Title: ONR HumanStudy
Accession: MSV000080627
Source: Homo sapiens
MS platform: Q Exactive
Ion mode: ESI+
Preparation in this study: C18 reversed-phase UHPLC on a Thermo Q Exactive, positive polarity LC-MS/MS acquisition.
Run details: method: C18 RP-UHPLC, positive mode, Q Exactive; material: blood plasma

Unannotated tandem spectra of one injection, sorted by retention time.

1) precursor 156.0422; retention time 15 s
156.042=1000
74.097=176
130.063=119
110.071=38
112.052=17
96.968=15
98.919=11
96.922=10
75.100=9
131.066=7

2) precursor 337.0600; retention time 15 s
96.922=1000
337.061=746
80.948=357
82.945=283
204.024=180
140.068=136
132.003=111
279.055=105
280.091=98
90.976=96
221.018=95
203.077=87
98.919=78
164.930=75

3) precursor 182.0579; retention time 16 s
182.058=1000
125.021=123
100.112=19
140.068=9
136.076=8

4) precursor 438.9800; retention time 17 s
403.007=1000
80.948=186
381.024=147
112.896=117
404.010=115
199.991=51
62.982=46
135.003=46
114.893=44
207.014=39
82.945=36
98.919=34
96.922=33

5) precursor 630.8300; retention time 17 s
112.896=1000
96.922=643
114.893=393
403.007=378
98.920=278
80.948=248
337.061=238
476.941=227
207.014=171
191.043=166
418.980=160
338.064=154
396.998=111
104.108=110

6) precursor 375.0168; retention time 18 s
375.016=1000
80.948=495
135.003=142
285.021=95
82.945=73
303.031=63
112.896=54
196.864=49
191.040=40
114.893=35
104.107=32
96.922=27
258.109=21
164.930=20

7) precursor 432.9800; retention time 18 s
396.998=1000
80.948=105
398.002=104
337.061=89
135.003=78
359.043=57
398.998=56
112.896=56
82.945=37
114.893=34

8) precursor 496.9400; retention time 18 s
403.007=1000
460.966=218
80.948=212
381.023=170
82.945=125
135.003=106
404.009=103
112.896=64
203.053=61
207.014=58
96.922=55
199.991=47
462.964=46
191.043=43

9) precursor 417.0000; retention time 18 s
381.025=1000
199.991=260
382.028=118
255.032=95
359.043=94
323.019=75
337.035=61
269.047=48
62.982=39

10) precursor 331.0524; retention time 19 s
331.053=1000
287.054=197
243.065=136
225.054=118
211.069=71
305.064=68
269.044=65
96.922=61
164.930=52
199.075=50
56.965=50
80.948=41
82.945=38
288.154=33

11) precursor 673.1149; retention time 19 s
337.061=1000
315.079=670
381.025=365
338.064=140
204.024=88
316.082=78
199.990=70
673.116=57
279.056=49
359.044=46
382.028=43
203.076=38
247.066=33
112.896=30

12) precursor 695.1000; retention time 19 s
359.043=1000
337.061=638
315.079=511
403.007=238
269.047=212
360.046=123
204.025=121
695.097=115
287.058=98
112.896=91
199.991=86
338.063=79
301.037=67
316.084=59

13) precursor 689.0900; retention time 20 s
353.035=1000
315.079=917
396.998=256
354.039=131
316.082=110
337.061=93
355.035=74
331.052=70
398.001=37
182.042=32
689.084=30

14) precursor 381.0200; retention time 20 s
381.025=1000
203.053=749
199.991=631
164.930=257
135.003=219
255.032=209
62.982=135
191.041=129
323.021=122
337.035=121
213.000=112
162.052=105
80.948=96
82.945=94

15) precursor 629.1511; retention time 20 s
337.061=1000
315.079=141
338.064=121
204.024=67
279.055=36

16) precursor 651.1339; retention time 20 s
315.079=1000
359.043=535
316.082=134
269.048=67
360.046=65
287.058=32

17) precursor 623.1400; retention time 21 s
331.044=1000
287.054=362
243.065=186
225.055=134
305.065=127
332.047=114
315.079=89
269.044=86
349.055=54
261.075=51
199.076=46
288.058=39

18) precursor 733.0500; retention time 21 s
315.079=1000
403.015=216
375.022=212
397.003=121
316.086=105
112.896=92
353.042=86
359.048=80
331.056=77
316.140=75
707.560=65
356.253=55
226.048=54
83.053=53

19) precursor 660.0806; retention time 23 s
315.079=1000
316.082=130
369.002=115
276.148=57
315.044=43

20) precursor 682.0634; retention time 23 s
315.079=1000
316.083=149
390.984=142
389.979=49

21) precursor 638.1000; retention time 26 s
160.060=1000
293.097=633
132.066=286
294.105=87
161.065=72
132.103=71
294.156=64
174.114=43
258.135=38

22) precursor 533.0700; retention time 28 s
324.000=1000
264.987=531
367.990=326
369.118=186
325.009=161
239.013=146
280.014=131
353.031=78
369.004=75
210.053=73
222.047=67
236.971=65
196.976=49
336.343=49

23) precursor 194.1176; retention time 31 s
194.121=1000
89.061=719
172.955=636
121.030=444
135.046=430
190.964=275
133.088=175
58.066=170
154.944=165
170.976=101
94.066=86
149.062=86
109.960=79
149.964=77

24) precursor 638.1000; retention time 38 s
160.060=1000
293.102=543
132.067=344
135.933=62

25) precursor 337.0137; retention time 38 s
267.045=1000
215.087=979
197.080=626
311.033=497
204.027=344
142.000=286
249.038=259
279.058=199
132.004=183
203.079=164
317.060=113
216.090=113
285.058=105
268.049=90

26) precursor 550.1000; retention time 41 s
188.074=1000
205.101=321
146.062=167
189.077=110
302.025=100
346.009=76
206.104=50
112.101=47
159.094=36

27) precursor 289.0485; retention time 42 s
261.054=1000
279.064=375
217.065=190
262.058=157
192.033=135
235.075=116
243.044=95
215.049=75
56.966=70
174.025=59
84.961=58
280.072=54
261.028=45

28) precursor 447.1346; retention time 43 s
261.054=1000
279.064=361
188.072=120
262.060=107
217.066=104
447.137=84
316.062=51
235.078=46
174.024=42
192.035=38

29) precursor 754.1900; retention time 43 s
188.071=1000
205.097=726
346.014=223
189.076=82
146.061=76
302.023=64
206.103=44
321.150=43
546.145=42
357.925=40
112.100=38
81.096=32

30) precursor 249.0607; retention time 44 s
249.060=1000
226.954=192
203.939=123
208.944=110
188.071=93
185.930=65
146.061=30
116.072=28
230.141=25
117.988=16
189.077=16
176.073=16
241.935=12
113.868=11

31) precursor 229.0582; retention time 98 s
229.058=1000
211.127=808
181.097=494
163.942=265
212.131=231
128.952=222
146.963=201
181.952=163
166.088=80
172.007=78
146.944=71
86.061=69
142.087=66
77.103=61

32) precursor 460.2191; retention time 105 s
202.111=1000
123.118=332
460.225=212
260.115=195
203.113=110
145.052=109
173.894=65
81.071=63
306.349=57
163.026=52
80.872=50
55.011=44

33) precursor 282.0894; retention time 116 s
206.043=1000
124.087=675
158.009=395
108.044=299
207.043=219
125.091=176
205.047=136
92.049=133
159.013=96
109.048=75
213.114=71
204.044=61
206.022=51
157.015=45

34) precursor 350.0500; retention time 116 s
262.989=1000
280.999=867
199.028=825
181.017=371
286.005=222
304.015=162
244.982=124
263.992=108
217.042=86
308.972=77
282.008=63
200.034=61
299.015=60
262.963=58

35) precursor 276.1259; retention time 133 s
213.923=1000
276.126=271
231.933=250
236.939=164
55.935=108
183.913=96
132.012=94
169.935=89
201.926=88
212.113=85
234.956=71
254.915=68
230.124=67
97.011=59

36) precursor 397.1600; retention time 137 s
397.160=1000
361.188=38
129.056=12
337.831=12
234.912=12
344.013=11
190.217=11
163.834=10
65.027=10
71.086=9
71.040=9

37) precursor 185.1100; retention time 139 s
84.960=1000
163.940=323
102.970=244
55.935=228
162.007=224
181.950=197
143.997=189
123.945=173
128.951=165
105.935=148
117.980=142
163.005=131
146.961=129
120.981=119

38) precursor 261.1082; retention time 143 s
261.109=1000
219.099=728
220.102=162
116.072=124
90.977=115
105.034=90
237.911=49
239.973=47
57.070=35
116.053=35
257.985=35
84.045=34
181.968=34
91.055=30

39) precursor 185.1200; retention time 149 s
84.960=1000
163.940=343
102.970=275
123.945=215
128.951=207
162.009=198
181.951=198
143.997=180
55.935=179
117.980=156
105.935=148
146.961=142
163.002=131
120.981=130

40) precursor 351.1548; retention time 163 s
351.154=1000
205.097=852
207.113=416
190.086=374
163.088=288
206.103=275
187.089=235
188.074=233
164.096=201
191.085=173
162.092=112
162.080=109
127.040=81
148.077=71

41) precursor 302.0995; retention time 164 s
256.100=1000
255.112=595
257.103=204
228.105=160
284.095=154
194.944=151
212.954=145
200.094=120
162.056=76
227.121=67
130.051=63
102.093=62
284.189=61
200.110=56

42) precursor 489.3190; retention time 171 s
102.091=1000
123.118=182
315.234=75
331.149=56
297.225=54
290.298=40
187.115=39
313.136=38
217.940=37
103.096=36
225.090=35
84.081=33

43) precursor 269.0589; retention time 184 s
246.043=1000
264.053=318
247.051=144
228.036=63
228.235=56
56.966=46
69.071=43
191.110=43
109.102=39
157.122=38
81.070=35
265.060=34
95.086=33

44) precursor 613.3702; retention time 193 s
102.091=1000
312.185=218
605.947=53
123.117=46
75.041=45
180.140=45

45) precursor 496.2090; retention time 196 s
303.133=1000
285.123=765
243.117=500
255.116=260
304.138=195
184.075=162
286.129=139
166.088=133
301.121=127
244.116=124
368.073=76
388.936=74
344.868=72
431.258=72

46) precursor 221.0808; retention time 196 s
221.080=1000
199.997=954
176.981=936
90.977=585
174.987=201
194.994=197
147.082=92
198.002=90
181.987=57
193.089=53
130.979=50
85.909=48
56.965=40
123.139=39

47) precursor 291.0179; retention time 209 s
133.065=1000
160.060=676
268.003=356
132.066=347
55.935=173
183.011=154
209.998=153
286.012=144
134.070=132
195.141=131
224.016=130
228.010=89
224.041=87
223.980=85

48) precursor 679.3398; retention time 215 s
192.102=1000
301.154=389
166.089=274
204.105=229
317.191=227
264.090=195
389.177=170
343.170=99
193.107=98
220.100=90
124.077=68
302.160=62
327.172=53
420.880=44

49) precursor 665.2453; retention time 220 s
188.071=1000
315.138=933
315.101=602
233.092=354
333.108=204
316.141=190
269.096=159
316.104=139
101.023=109
189.074=103
205.100=100
187.089=95
291.102=82
443.154=81

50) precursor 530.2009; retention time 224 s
443.141=1000
172.943=366
425.130=333
190.953=314
195.959=262
213.969=233
444.144=226
407.119=130
154.932=90
426.133=86
445.141=72
345.173=69
327.162=67
363.184=63

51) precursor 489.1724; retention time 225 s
443.141=1000
425.130=339
172.945=282
444.154=245
190.956=206
345.181=179
327.166=71
213.971=70
123.043=63
426.140=54
216.171=51
172.932=51
372.295=47
154.933=47

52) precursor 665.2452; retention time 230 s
188.070=1000
315.138=992
315.101=938
233.092=500
333.113=328
511.196=268
316.142=233
443.147=224
187.087=208
205.097=208
529.208=198
316.104=176
101.024=153
232.087=147

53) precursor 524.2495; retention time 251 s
285.184=1000
331.189=435
184.076=331
286.188=275
267.174=264
104.108=181
268.181=113
332.197=67
461.223=59
243.142=51
89.060=47
225.129=45
215.109=43
447.352=36

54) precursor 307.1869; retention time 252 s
307.187=1000
220.909=422
202.899=65
220.886=63
238.919=59
221.908=47
243.924=44
116.980=43
244.927=38
153.145=38
216.132=35

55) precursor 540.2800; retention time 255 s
147.080=1000
133.067=195
301.221=183
107.050=145
161.098=122
148.085=100
283.208=65
95.086=64
302.222=48
187.114=45
104.108=35
121.103=33
162.100=33

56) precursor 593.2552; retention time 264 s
180.102=1000
303.169=408
124.076=128
181.105=124
304.173=92
344.174=45
468.250=36
343.171=36

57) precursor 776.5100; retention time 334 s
184.073=1000
146.982=296
86.096=281
185.077=103
593.453=82
125.000=51
594.457=41
186.078=35

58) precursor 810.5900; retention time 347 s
184.073=1000
86.096=144
146.982=129
125.000=38

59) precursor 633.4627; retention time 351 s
633.468=1000
615.459=178
353.231=153
339.257=94
616.473=89
335.223=69
485.314=63
262.256=62
337.238=38
354.233=38
461.369=34
267.123=33
165.092=33
184.075=31

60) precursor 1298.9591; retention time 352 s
146.982=1000
86.096=611
619.467=205
184.073=132
620.481=94
802.548=87
67.055=43
95.086=42
57.071=37
803.550=35
71.086=31

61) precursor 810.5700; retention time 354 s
184.073=1000
264.268=378
146.982=288
86.096=243
265.272=71
125.000=39
282.278=32

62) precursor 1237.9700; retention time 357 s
361.232=1000
641.472=328
362.236=169
642.476=134
619.491=59
325.210=46
339.250=44
359.217=40

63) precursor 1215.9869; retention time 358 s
619.491=1000
339.250=663
620.494=360
340.254=122
361.232=98
641.484=49
621.507=43

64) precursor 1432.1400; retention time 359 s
146.982=1000
86.096=679
652.604=160
184.076=116
835.675=43
81.070=39
87.100=31

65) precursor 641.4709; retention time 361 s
361.232=1000
641.472=396
362.236=207
89.060=62
325.216=42
133.088=41
359.223=35

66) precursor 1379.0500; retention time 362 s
146.982=1000
184.073=620
86.096=531
782.583=71
619.478=69
95.086=38
645.497=34
87.100=32

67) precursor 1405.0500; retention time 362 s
146.982=1000
86.096=522
184.073=420
645.485=75
81.071=46
808.598=45
95.086=42
625.527=41
71.086=38
646.493=36

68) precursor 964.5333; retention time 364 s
146.982=1000
86.096=556
645.497=157
646.494=62
91.055=45
71.086=44
184.075=43
328.043=42
95.086=41
93.070=40
57.071=39
67.055=38
79.055=38
866.287=37

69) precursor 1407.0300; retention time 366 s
146.982=1000
86.096=530
645.484=126
184.076=110
646.500=83
57.071=33
769.482=33

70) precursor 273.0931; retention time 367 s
273.094=1000
150.104=20
106.087=15
141.144=12
173.018=10
84.875=10
211.232=10
88.948=10

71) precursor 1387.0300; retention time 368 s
146.982=1000
86.096=543
184.073=495
645.494=66
1172.126=48
91.055=47
57.071=46
1042.185=45
95.086=45
644.398=43
240.008=37
81.070=36
71.074=35
182.089=33

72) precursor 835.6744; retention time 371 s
146.982=1000
86.096=863
184.074=771
652.607=197
185.077=121
653.617=91
776.601=66
71.074=61
777.597=58
125.001=37
81.071=36
87.101=35
67.055=32
95.086=32

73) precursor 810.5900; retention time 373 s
184.073=1000
146.982=264
86.096=250
185.077=58
125.000=52

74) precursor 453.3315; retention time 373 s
187.037=1000
453.333=365
57.070=51
85.102=45
71.086=45
413.272=43
188.043=39
387.218=36
368.036=32

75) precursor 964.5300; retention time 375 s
146.982=1000
86.096=648
645.486=190
646.496=94
769.492=90
91.055=49
81.070=48
95.086=42
57.071=37
67.055=35
79.055=33
93.071=33
131.087=33
727.182=32

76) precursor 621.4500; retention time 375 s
343.222=1000
264.268=551
341.208=331
344.230=194
184.075=95
62.983=56
410.407=51
123.164=48
91.923=47
427.851=45
141.974=39
73.029=36

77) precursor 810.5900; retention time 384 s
184.073=1000
146.982=355
86.096=230
185.077=63
627.525=36
125.000=34
186.078=30

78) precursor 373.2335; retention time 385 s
90.977=1000
327.227=783
328.236=233
373.237=87
52.081=40

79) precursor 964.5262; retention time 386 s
146.982=1000
86.096=676
645.483=202
646.502=134
81.070=41
95.086=40
57.071=39

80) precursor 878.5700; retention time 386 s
184.073=1000
146.982=906
86.096=524
125.000=51
219.957=50
239.813=49
337.237=48
95.086=47

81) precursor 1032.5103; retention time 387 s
146.982=1000
86.097=450
645.497=211
643.130=65
623.507=62
427.492=60
646.498=59
158.073=53

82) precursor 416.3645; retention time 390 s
151.075=1000
416.365=945
150.067=273
191.109=273
152.083=131
164.085=39
177.092=31
192.113=31

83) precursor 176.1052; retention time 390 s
135.079=1000
134.071=561
176.108=542
82.053=292
95.060=230
94.053=153
88.022=78
136.050=70
136.084=58
119.051=40
136.023=39
93.045=37
153.092=37
58.066=34

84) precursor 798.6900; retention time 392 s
264.268=1000
184.073=633
265.271=184
250.253=100
86.096=93
282.279=92
146.982=72
252.272=69
264.241=43
618.629=37
185.079=32

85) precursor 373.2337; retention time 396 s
327.226=1000
90.977=983
373.237=250
328.235=231
66.092=40
103.003=39
68.100=38
54.942=32

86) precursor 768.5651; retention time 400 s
184.073=1000
86.096=167
146.982=101
185.080=47
125.001=36

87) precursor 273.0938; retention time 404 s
273.094=1000
150.104=36
271.230=9
184.946=9
176.940=8
91.941=8

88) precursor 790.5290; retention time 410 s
184.073=1000
146.982=312
86.096=282
185.077=94
607.467=51
125.000=46
186.080=38
95.086=33

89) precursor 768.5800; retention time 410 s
184.073=1000
86.096=174
146.982=139
57.071=40
185.079=38
71.086=32

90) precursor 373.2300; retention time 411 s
90.977=1000
327.226=954
328.235=271
181.884=47
210.037=45

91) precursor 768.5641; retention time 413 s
184.073=1000
86.096=172
146.982=109
185.079=44
60.082=40
125.001=36
69.071=33
57.071=33
